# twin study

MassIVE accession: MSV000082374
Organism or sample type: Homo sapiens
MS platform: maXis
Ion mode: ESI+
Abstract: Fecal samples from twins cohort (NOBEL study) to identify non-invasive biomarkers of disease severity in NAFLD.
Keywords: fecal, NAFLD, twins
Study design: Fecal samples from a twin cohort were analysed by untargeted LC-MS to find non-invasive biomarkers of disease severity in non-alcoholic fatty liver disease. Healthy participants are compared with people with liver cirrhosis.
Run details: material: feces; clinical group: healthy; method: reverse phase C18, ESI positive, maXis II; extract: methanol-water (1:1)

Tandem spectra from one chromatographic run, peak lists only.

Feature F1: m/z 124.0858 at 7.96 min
MZ: 124.0861,107.0645
Int.: 999,102

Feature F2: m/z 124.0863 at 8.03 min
MZ: 124.0856,83.0580
Int.: 999,102

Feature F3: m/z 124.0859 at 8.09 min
MZ: 124.0861,83.0611
Int.: 999,46

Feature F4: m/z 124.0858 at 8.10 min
MZ: 124.0863,123.0882,124.0389,123.9621
Int.: 999,158,68,38

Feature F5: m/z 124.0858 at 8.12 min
MZ: 124.0856,108.0399,84.0438,83.0607,112.0367
Int.: 999,85,68,45,45

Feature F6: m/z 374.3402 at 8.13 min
MZ: 374.3394,112.0739,86.0963,84.0821,121.0953,123.0398,355.0219,96.0900,119.0854,152.1059,211.1284,178.1301,134.0919,138.0895
Int.: 999,106,84,69,69,65,65,56,48,45,45,41,39,39

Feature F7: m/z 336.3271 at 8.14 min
MZ: 336.3259,97.1059,334.0251,318.3158,140.1426,303.3072,267.1086,320.1191,82.0614,142.1574,181.0854,257.1100,334.0668,279.1268
Int.: 999,24,22,20,13,13,12,12,11,11,10,10,10,7

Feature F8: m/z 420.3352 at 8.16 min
MZ: 420.3383,238.1346,135.0892,149.0220,137.0659,169.0724,147.0820,191.0723,155.0690,177.1340,218.1743,221.1055,117.0615,145.0985
Int.: 999,456,203,160,88,80,75,75,73,68,68,68,63,63

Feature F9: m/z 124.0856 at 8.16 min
MZ: 124.0849,108.0661
Int.: 999,114

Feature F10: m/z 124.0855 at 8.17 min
MZ: 124.0862,83.0583,84.0541
Int.: 999,35,29

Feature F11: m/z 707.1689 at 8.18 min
MZ: 707.1669,373.1063,301.0661,355.0706,371.1005,431.0833,224.0641,225.0422,357.0681,372.1052,268.9792,430.0886,285.0265,266.9966
Int.: 999,113,110,98,93,88,82,79,70,61,60,60,58,56

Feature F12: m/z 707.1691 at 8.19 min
MZ: 707.1638,299.0629,431.0938,356.0685,357.0677,372.0989,300.0594,355.0744,373.1080,224.0679,223.0645,225.0512,207.0341,448.1190
Int.: 999,220,201,198,171,169,141,141,141,139,135,134,126,119

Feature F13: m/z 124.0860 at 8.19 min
MZ: 124.0855,107.0813
Int.: 999,69

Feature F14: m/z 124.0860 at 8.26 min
MZ: 124.0859,83.0592
Int.: 999,116

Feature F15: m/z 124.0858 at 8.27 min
MZ: 124.0857,83.0588,106.0632,107.0545
Int.: 999,61,53,47

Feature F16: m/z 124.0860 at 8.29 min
MZ: 124.0856,123.0902
Int.: 999,173

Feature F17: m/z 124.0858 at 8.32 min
MZ: 124.0882,84.0534
Int.: 999,51

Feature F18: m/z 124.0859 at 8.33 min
MZ: 124.0847,83.0580,84.0440
Int.: 999,175,57

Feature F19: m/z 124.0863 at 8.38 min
MZ: 124.0847,83.0614
Int.: 999,142

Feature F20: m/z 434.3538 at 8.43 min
MZ: 434.3542,238.1328,317.2949,121.0735,239.1385,122.0825,130.0651,222.1006,236.1148,123.0885,135.0859,163.1267,254.2895,301.2652
Int.: 999,386,140,58,56,44,44,44,37,33,32,27,24,22

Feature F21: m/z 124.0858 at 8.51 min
MZ: 124.0856,83.0609
Int.: 999,70

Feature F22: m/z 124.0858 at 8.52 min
MZ: 124.0861,84.0617,83.0592
Int.: 999,46,44

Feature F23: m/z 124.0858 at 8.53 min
MZ: 124.0860,83.0597,107.0630,80.0474
Int.: 999,88,42,36

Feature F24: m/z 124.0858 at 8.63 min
MZ: 124.0846,107.0578,83.0574
Int.: 999,60,42

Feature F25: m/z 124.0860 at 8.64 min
MZ: 124.0852,83.0590
Int.: 999,50

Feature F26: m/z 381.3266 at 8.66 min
MZ: 381.3283,121.0585,171.0916,137.0536,379.2910,172.0952,147.1198,375.0467,186.0911,191.0700,199.1185,212.0462,159.0837,239.1470
Int.: 999,129,125,118,118,100,93,86,79,79,79,79,75,75

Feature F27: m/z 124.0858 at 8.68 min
MZ: 124.0867,106.0660,97.0691,84.0554,95.0861,83.0609
Int.: 999,69,52,48,46,42

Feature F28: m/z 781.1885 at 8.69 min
MZ: 781.1837,372.1015,223.0625,356.0715,371.1051,373.0977,299.0644,357.0722,355.0639,300.0645,285.0169,225.0399,430.0891,267.0024
Int.: 999,181,174,173,169,130,111,110,102,95,94,93,91,80

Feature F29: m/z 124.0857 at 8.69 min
MZ: 124.0864,84.0466
Int.: 999,70

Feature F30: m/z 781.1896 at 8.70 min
MZ: 225.0408,781.1906,445.1240,300.0614,359.0303,207.0311,372.1005,299.0615,356.0719,373.1079,266.9996,227.0217,223.0547,301.0568
Int.: 999,934,384,376,372,324,324,315,299,275,267,263,259,259

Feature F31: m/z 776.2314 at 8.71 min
MZ: 299.0616,355.0719,445.1255,503.1100,223.0572,285.0051,371.1043,268.9802,283.0306,357.0629,429.0892,281.0524,251.9593,207.0290
Int.: 999,880,722,546,458,409,409,405,343,304,273,269,242,238

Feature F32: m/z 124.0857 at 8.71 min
MZ: 124.0863,83.0557,84.0452
Int.: 999,55,24

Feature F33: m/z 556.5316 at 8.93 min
MZ: 538.5228,556.5323,539.5223,270.2791,520.5156,554.5312,268.2666,252.2683,286.2731,540.5202,312.2867,521.5226,289.2971,542.4961
Int.: 999,505,292,207,143,77,64,60,54,50,49,38,31,29

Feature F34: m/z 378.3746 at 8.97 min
MZ: 378.3732,86.0970,138.0902,121.0993,131.0864,168.1349,152.0954,87.0953,109.1000,83.0827,193.0834,113.0768
Int.: 999,90,61,39,39,39,35,30,29,27,27,26

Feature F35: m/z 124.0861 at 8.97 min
MZ: 124.0852,112.0377
Int.: 999,35

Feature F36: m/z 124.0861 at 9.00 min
MZ: 124.0868,124.0383,123.0905,123.9589
Int.: 999,202,189,55

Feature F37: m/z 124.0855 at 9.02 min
MZ: 124.0862,83.0596,84.0437
Int.: 999,92,41

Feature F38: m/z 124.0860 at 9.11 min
MZ: 124.0861,107.0532
Int.: 999,25

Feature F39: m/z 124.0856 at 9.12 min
MZ: 124.0862,83.0604
Int.: 999,48

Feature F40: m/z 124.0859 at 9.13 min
MZ: 124.0862,110.0830
Int.: 999,24

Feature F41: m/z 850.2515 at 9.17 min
MZ: 299.0623,355.0692,285.0105,371.1031,225.0437,445.1187,223.0642,356.0735,167.0555,359.0308,268.9772,266.9968,372.0997,357.0656
Int.: 999,750,732,622,475,405,343,343,338,336,323,306,277,242

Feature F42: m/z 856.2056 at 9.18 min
MZ: 856.2057,447.1172,285.0104,371.0992,300.0581,283.0392,225.0444,299.0593,372.1066,355.0755,359.0237,357.0665,207.0364,374.0998
Int.: 999,255,233,209,185,163,157,151,141,135,129,127,115,109

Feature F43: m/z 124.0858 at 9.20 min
MZ: 124.0851,95.0589,83.0588
Int.: 999,52,31

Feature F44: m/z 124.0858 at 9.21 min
MZ: 124.0861,96.0531
Int.: 999,32

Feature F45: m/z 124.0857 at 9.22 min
MZ: 124.0852,83.0573,84.0522
Int.: 999,122,32

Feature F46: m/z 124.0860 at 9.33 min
MZ: 124.0866,123.9629,123.0929,124.1206,124.0559,124.0322
Int.: 999,166,131,74,44,39

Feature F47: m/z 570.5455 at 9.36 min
MZ: 552.5344,570.5480,553.5370,284.2947,534.5259,266.2857,535.5339,554.5424,302.3071,285.3040,254.2841,81.0693,268.2626,267.2875
Int.: 999,612,347,280,160,100,84,81,74,49,45,38,36,36

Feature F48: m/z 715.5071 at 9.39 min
MZ: 715.5052,289.1545,449.2042,299.1414,376.1780,713.4947,361.1620,363.1695,229.1353,465.3901,389.1869,377.1875,252.1017,301.1557
Int.: 999,121,107,65,56,49,48,48,47,45,45,41,36,31

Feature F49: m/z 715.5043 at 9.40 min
MZ: 715.5057,289.1517,288.1436,449.2065,275.1427,165.0898,376.1787,229.1309,347.1360,203.1058,375.1706,273.1219,276.1482,299.1380
Int.: 999,310,238,218,150,125,110,102,100,97,94,91,88,85

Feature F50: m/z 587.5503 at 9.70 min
MZ: 587.5492,305.2474,123.0408,584.5815,504.8462,159.0648,211.1595,585.5453,572.5460,157.1200,399.1838,566.5478,573.3808,584.4782
Int.: 999,26,17,16,14,14,13,13,12,11,11,11,11,11

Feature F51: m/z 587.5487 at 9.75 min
MZ: 587.5496,183.1015,585.5719,584.5822,585.4766,266.2861,117.0526,583.8923,109.0991,124.0421,95.0855,109.0635,545.5566,580.0461
Int.: 999,54,54,52,43,39,37,35,34,34,31,28,26,26

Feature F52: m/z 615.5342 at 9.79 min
MZ: 615.5327,612.5301,613.5014,333.2744,196.1099,194.1919,357.0741,364.2937,131.0797,425.2246,370.3201,418.0310,492.0477,613.6119
Int.: 999,43,35,24,22,19,18,18,18,18,16,16,16,16

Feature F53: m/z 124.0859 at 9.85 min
MZ: 124.0863,83.0628
Int.: 999,150

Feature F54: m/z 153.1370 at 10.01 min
MZ: 153.1374,112.0839,137.1060
Int.: 999,41,35
